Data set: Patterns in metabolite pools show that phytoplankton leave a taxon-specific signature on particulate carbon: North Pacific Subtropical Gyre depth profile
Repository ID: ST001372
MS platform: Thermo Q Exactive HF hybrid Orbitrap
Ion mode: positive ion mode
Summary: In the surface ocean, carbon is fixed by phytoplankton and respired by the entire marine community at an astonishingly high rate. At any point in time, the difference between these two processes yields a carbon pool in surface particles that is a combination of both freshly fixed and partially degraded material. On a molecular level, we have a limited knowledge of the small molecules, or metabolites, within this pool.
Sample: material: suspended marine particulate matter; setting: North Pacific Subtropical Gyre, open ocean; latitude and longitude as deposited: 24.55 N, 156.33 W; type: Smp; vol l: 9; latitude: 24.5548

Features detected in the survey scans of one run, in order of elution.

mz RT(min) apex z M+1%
464.250 5.32 1.2e5 1 31
656.350 5.32 6.0e4 2 58
472.276 5.33 5.8e4 - -
480.281 5.33 5.7e4 - -
570.277 5.33 3.9e4 - -
150.085 5.33 2.3e5 - -
233.079 5.35 1.8e5 1 10
149.060 5.36 1.6e5 - -
211.097 5.36 1.1e5 - -
127.039 5.37 4.5e5 - -
115.039 5.37 8.3e4 - -
145.050 5.37 7.9e4 - -
123.046 5.38 7.8e4 - -
111.021 5.41 3.7e5 - -
188.564 5.41 1.4e5 - -
151.092 5.42 2.6e5 1 6
231.116 5.42 1.5e5 - -
156.984 5.42 6.5e4 - -
157.123 5.42 5.8e4 - -
374.192 5.42 5.4e4 3 57
111.044 5.43 3.4e5 - -
141.047 5.43 2.4e5 - -
129.055 5.43 1.6e5 - -
99.045 5.43 1.3e5 - -
115.039 5.43 1.1e5 - -
145.050 5.43 8.7e4 - -
126.055 5.43 8.3e4 - -
109.029 5.43 8.2e4 - -
110.061 5.43 6.1e4 - -
168.066 5.43 4.9e4 - -
274.201 5.44 1.0e5 - -
123.046 5.44 8.7e4 - -
589.281 5.44 6.6e4 2 57
281.175 5.45 5.5e4 - -
305.622 5.45 5.5e4 - -
111.021 5.46 3.6e5 - -
146.060 5.46 5.4e4 - -
136.022 5.47 5.1e5 - -
188.564 5.47 1.4e5 - -
473.200 5.50 4.3e4 - -
156.991 5.50 2.1e5 - -
123.046 5.52 8.4e4 - -
663.868 5.53 9.8e4 2 83
406.244 5.53 6.1e4 - -
141.047 5.53 3.9e5 1 8
111.044 5.53 1.9e5 - -
231.116 5.53 1.7e5 - -
115.039 5.53 1.6e5 - -
129.055 5.53 1.6e5 - -
145.050 5.53 1.2e5 - -
126.055 5.53 1.1e5 - -
111.021 5.54 3.5e5 - -
123.046 5.54 9.2e4 - -
489.234 5.54 7.4e4 1 26
552.302 5.55 9.9e4 1 28
524.271 5.55 7.4e4 1 21
507.244 5.55 4.5e4 - -
512.271 5.56 3.9e4 - -
156.991 5.56 1.9e5 - -
540.302 5.57 9.0e4 - -
477.234 5.57 4.7e4 - -
188.564 5.59 1.3e5 - -
521.807 5.59 8.2e4 2 49
339.158 5.59 6.9e4 - -
216.095 5.60 6.2e4 - -
123.046 5.60 9.4e4 - -
111.021 5.61 3.7e5 - -
296.141 5.61 6.2e4 - -
410.202 5.62 1.2e5 1 19
604.318 5.62 4.1e4 - -
415.158 5.63 1.4e5 1 17
656.350 5.63 9.5e4 2 66
342.191 5.63 5.6e4 - -
438.234 5.63 3.9e4 - -
127.039 5.65 2.9e5 - -
111.044 5.65 7.1e4 - -
249.095 5.65 7.4e4 - -
243.088 5.66 8.0e4 - -
123.046 5.67 9.5e4 - -
538.287 5.68 4.3e4 - -
95.050 5.68 5.6e5 - -
188.564 5.68 1.6e5 - -
453.344 5.68 7.7e4 - -
216.096 5.68 6.5e4 - -
94.546 5.69 1.1e5 - -
191.031 5.70 4.3e4 - -
156.991 5.71 2.0e5 - -
415.158 5.71 1.7e5 1 18
111.044 5.71 2.7e5 - -
410.203 5.71 1.8e5 - -
115.039 5.71 1.6e5 - -
129.055 5.71 1.3e5 - -
99.045 5.71 1.0e5 - -
175.036 5.71 8.3e4 - -
393.176 5.71 4.6e4 - -
438.234 5.71 4.6e4 - -
111.021 5.72 3.6e5 - -
591.266 5.72 4.9e4 1 35
141.047 5.73 2.6e5 1 9
145.050 5.73 9.1e4 - -
216.160 5.73 6.5e4 - -
352.197 5.75 9.6e4 1 20
357.152 5.75 5.3e4 - -
111.021 5.75 4.2e5 - -
286.202 5.75 2.2e5 1 18
123.046 5.76 1.0e5 - -
188.564 5.77 1.5e5 - -
400.187 5.77 7.9e4 1 22
216.096 5.77 6.7e4 - -
487.219 5.81 8.7e4 - -
479.179 5.83 2.3e5 1 22
240.150 5.83 8.0e4 - -
494.297 5.83 5.9e4 - -
111.021 5.84 3.4e5 - -
216.095 5.84 6.4e4 - -
189.055 5.85 7.9e4 - -
156.991 5.87 2.4e5 - -
416.228 5.87 6.6e4 - -
207.143 5.87 5.1e4 - -
353.160 5.87 4.6e4 - -
123.046 5.89 1.1e5 - -
111.021 5.89 6.2e5 - -
156.991 5.89 3.0e5 - -
522.292 5.90 3.9e4 - -
396.166 5.90 6.7e4 - -
492.281 5.90 4.8e4 - -
297.189 5.90 4.2e4 - -
188.564 5.91 1.5e5 - -
440.192 5.91 4.9e4 - -
115.039 5.92 6.1e5 - -
99.045 5.92 4.5e5 - -
145.050 5.92 3.5e5 - -
126.055 5.92 3.4e5 - -
123.056 5.92 3.0e5 - -
96.045 5.92 1.6e5 - -
186.076 5.92 1.2e5 - -
124.040 5.92 1.1e5 - -
128.071 5.92 1.0e5 - -
98.061 5.92 9.4e4 - -
112.076 5.92 9.3e4 - -
118.087 5.92 8.4e4 - -
143.070 5.92 6.7e4 - -
144.066 5.92 6.2e4 - -
132.102 5.92 6.0e4 - -
155.070 5.92 4.5e4 - -
125.060 5.92 4.1e4 - -
384.192 5.92 4.9e4 - -
228.933 5.93 8.8e4 - -
90.009 5.93 3.9e4 - -
156.991 5.94 6.7e5 - -
94.546 5.94 3.5e5 - -
180.990 5.94 1.4e5 - -
160.984 5.94 4.7e4 - -
714.347 5.94 4.2e4 - -
442.260 5.94 1.2e5 - -
131.035 5.95 4.6e4 - -
123.046 5.96 1.2e5 - -
552.302 5.96 9.8e4 - -
453.344 5.97 5.6e4 - -
209.081 5.97 3.9e5 1 12
232.097 5.97 1.5e5 1 14
185.558 5.97 8.6e4 - -
197.066 5.97 6.5e4 - -
350.197 5.98 4.6e4 - -
111.044 5.98 2.3e5 - -
115.039 5.98 1.4e5 - -
145.050 5.98 1.2e5 - -
129.055 5.98 1.2e5 - -
126.055 5.98 8.5e4 - -
200.586 5.98 4.4e4 - -
180.575 5.98 4.0e4 - -
519.242 5.99 1.8e5 1 21
216.096 5.99 8.4e4 - -
497.260 5.99 8.3e4 - -
489.234 5.99 4.7e4 - -
139.988 6.00 5.7e5 - -
170.469 6.00 5.6e5 - -
152.995 6.00 5.2e5 1 4
132.531 6.00 5.1e5 - -
153.993 6.00 5.0e5 - -
180.073 6.00 4.7e5 - -
158.986 6.00 4.5e5 - -
95.044 6.00 4.4e5 - -
514.287 6.00 3.5e5 1 24
190.983 6.00 3.4e5 - -
287.397 6.00 3.4e5 - -
275.889 6.00 3.3e5 - -
181.015 6.00 2.7e5 - -
270.910 6.00 2.4e5 - -
141.051 6.00 2.4e5 - -
94.547 6.00 2.1e5 - -
141.984 6.00 2.0e5 - -
155.991 6.00 1.9e5 - -
508.829 6.00 1.9e5 1 16
124.041 6.00 1.8e5 - -
198.017 6.00 1.8e5 - -
228.933 6.00 1.6e5 - -
196.550 6.00 1.4e5 - -
345.861 6.00 1.4e5 - -
294.000 6.00 1.4e5 - -
138.995 6.00 1.3e5 - -
168.484 6.00 1.3e5 - -
132.035 6.00 1.3e5 - -
153.011 6.00 1.3e5 - -
302.886 6.00 1.1e5 - -
494.812 6.00 1.0e5 - -
266.884 6.00 9.9e4 - -
536.824 6.00 9.6e4 - -
183.010 6.00 9.3e4 - -
262.050 6.00 8.5e4 - -
182.033 6.00 8.3e4 - -
167.982 6.00 8.2e4 - -
286.399 6.00 7.8e4 - -
200.013 6.00 7.7e4 - -
181.072 6.00 7.5e4 - -
274.090 6.00 7.3e4 - -
169.472 6.00 6.7e4 - -
115.964 6.00 6.6e4 - -
200.989 6.00 6.3e4 - -
304.385 6.00 6.0e4 2 31
115.558 6.00 5.9e4 - -
269.912 6.00 5.8e4 - -
197.048 6.00 5.7e4 - -
531.844 6.00 5.7e4 - -
490.818 6.00 5.3e4 - -
149.956 6.00 5.1e4 - -
126.006 6.00 4.9e4 - -
611.740 6.00 4.7e4 - -
371.134 6.00 4.7e4 - -
195.050 6.00 4.5e4 - -
228.008 6.00 4.5e4 - -
504.834 6.00 4.3e4 - -
340.916 6.00 4.2e4 - -
95.546 6.00 4.2e4 - -
362.348 6.00 4.1e4 - -
273.894 6.00 4.1e4 - -
542.318 6.00 6.0e4 - -
111.520 6.01 7.8e4 - -
535.839 6.01 5.5e4 - -
189.985 6.01 4.9e4 - -
186.956 6.01 1.8e5 - -
165.070 6.01 9.8e4 - -
155.987 6.01 4.9e4 - -
109.524 6.01 4.4e4 - -
137.988 6.02 1.3e5 - -
113.017 6.02 7.9e4 - -
90.507 6.02 7.3e4 - -
131.035 6.02 5.5e4 - -
207.018 6.02 5.0e4 - -
125.038 6.02 1.6e5 - -
111.522 6.02 1.4e5 - -
231.116 6.02 1.4e5 - -
226.012 6.02 1.1e5 - -
215.983 6.02 9.8e4 - -
186.981 6.02 6.6e4 - -
301.889 6.02 5.4e4 - -
220.133 6.02 4.2e4 - -
127.039 6.03 4.8e5 - -
94.546 6.03 3.5e5 - -
141.047 6.03 2.7e5 1 12
192.062 6.03 2.6e5 1 17
181.988 6.03 1.7e5 - -
218.157 6.03 1.6e5 - -
180.575 6.03 5.4e4 - -
188.564 6.04 2.1e5 - -
180.575 6.05 5.6e4 - -
227.983 6.06 5.1e5 - -
114.559 6.06 3.2e5 - -
197.993 6.06 1.7e5 - -
152.036 6.06 1.1e5 - -
133.530 6.06 5.3e4 - -
189.959 6.06 4.5e4 - -
115.059 6.06 4.0e4 - -
610.344 6.06 6.9e4 - -
111.044 6.07 1.6e5 - -
129.055 6.07 1.2e5 - -
115.039 6.07 9.3e4 - -
126.055 6.07 7.7e4 - -
566.281 6.08 5.1e4 - -
619.297 6.08 4.5e4 - -
594.313 6.08 4.2e4 - -
475.759 6.09 4.6e4 - -
549.255 6.09 4.4e4 - -
654.334 6.09 4.4e4 - -
637.308 6.10 4.4e4 - -
320.171 6.11 5.9e4 - -
325.126 6.11 4.0e4 - -
608.329 6.11 4.5e4 - -
670.366 6.12 7.6e4 1 36
123.046 6.12 1.1e5 - -
625.307 6.12 4.4e4 - -
531.244 6.13 5.9e4 - -
131.035 6.13 4.3e4 - -
607.297 6.16 4.8e4 1 34
199.030 6.16 7.5e4 - -
642.334 6.16 4.0e4 - -
109.524 6.17 4.5e4 - -
288.217 6.18 8.3e4 - -
156.991 6.19 3.8e5 1 5
123.551 6.19 4.5e4 - -
144.138 6.22 4.8e4 - -
123.046 6.22 1.3e5 - -
216.096 6.22 6.2e4 - -
397.147 6.22 5.3e4 - -
127.039 6.23 3.7e5 - -
508.276 6.23 8.1e4 - -
236.165 6.23 8.9e4 - -
188.563 6.25 1.4e5 - -
123.046 6.29 1.2e5 - -
207.005 6.29 4.1e4 - -
283.718 6.29 1.2e5 2 26
566.428 6.30 1.1e5 1 30
240.139 6.30 4.1e4 - -
156.991 6.31 2.6e5 - -
332.964 6.31 5.1e4 - -
182.581 6.31 4.8e4 - -
168.993 6.31 4.8e4 - -
195.994 6.32 1.4e5 - -
361.197 6.32 4.6e4 - -
95.050 6.35 5.0e5 - -
141.047 6.35 2.9e5 1 10
111.044 6.35 2.7e5 - -
99.045 6.35 1.2e5 - -
145.050 6.35 9.9e4 - -
126.055 6.35 8.1e4 - -
113.024 6.35 6.9e4 - -
111.021 6.36 4.9e5 - -
156.991 6.37 2.3e5 - -
216.160 6.37 1.4e5 1 11
198.149 6.37 1.3e5 1 11
624.360 6.37 8.9e4 1 34
296.141 6.37 7.7e4 - -
261.217 6.37 4.2e4 - -
131.035 6.38 5.1e4 - -
559.276 6.38 4.8e4 - -
123.046 6.39 1.2e5 - -
536.307 6.39 4.9e4 - -
111.021 6.40 5.7e5 - -
127.039 6.40 2.8e5 - -
141.047 6.41 2.1e5 - -
622.344 6.42 5.7e4 - -
188.564 6.44 2.0e5 - -
95.050 6.45 3.9e5 - -
156.991 6.45 2.7e5 - -
216.096 6.45 7.0e4 - -
109.524 6.45 4.7e4 - -
171.035 6.46 6.3e4 - -
288.217 6.46 4.0e4 - -
520.220 6.48 6.0e4 - -
127.039 6.49 3.3e5 - -
126.055 6.49 5.7e4 - -
109.524 6.52 4.7e4 - -
111.537 6.52 4.0e4 - -
156.991 6.52 5.1e5 1 4
303.884 6.52 2.6e5 - -
190.983 6.52 1.4e5 - -
275.889 6.52 1.1e5 - -
287.397 6.52 7.9e4 - -
508.829 6.52 7.0e4 - -
270.910 6.52 6.5e4 - -
168.484 6.52 4.8e4 - -
95.050 6.53 4.7e5 - -
131.035 6.53 5.7e4 - -
170.469 6.54 2.2e5 - -
188.564 6.54 1.7e5 - -
569.281 6.54 3.4e5 1 29
304.117 6.54 6.7e4 - -
614.339 6.55 2.1e5 1 28
183.989 6.57 2.5e5 - -
231.116 6.57 1.1e5 - -
129.055 6.57 4.2e4 - -
95.050 6.57 4.1e5 - -
94.546 6.57 1.2e5 - -
103.032 6.58 7.1e4 - -
200.008 6.59 8.4e4 - -
131.035 6.61 4.6e4 - -
156.991 6.61 3.1e5 - -
123.046 6.61 1.3e5 - -
219.143 6.61 5.0e4 - -
94.546 6.62 1.1e5 - -
511.222 6.62 5.0e4 2 65
95.050 6.64 4.2e5 - -
131.035 6.64 5.7e4 - -
127.039 6.67 4.3e5 - -
141.047 6.67 2.9e5 - -
145.050 6.67 8.6e4 - -
111.044 6.67 7.3e4 - -
95.050 6.67 3.1e5 - -
343.212 6.67 4.2e4 - -
156.991 6.68 2.7e5 - -
209.201 6.68 5.6e4 - -
556.297 6.68 1.1e5 1 24
561.253 6.68 6.2e4 - -
131.035 6.68 5.3e4 - -
340.260 6.69 2.5e5 2 37
679.512 6.70 6.8e4 1 40
223.097 6.70 4.9e4 - -
205.086 6.71 5.8e4 - -
95.050 6.71 3.0e5 - -
131.035 6.72 5.9e4 - -
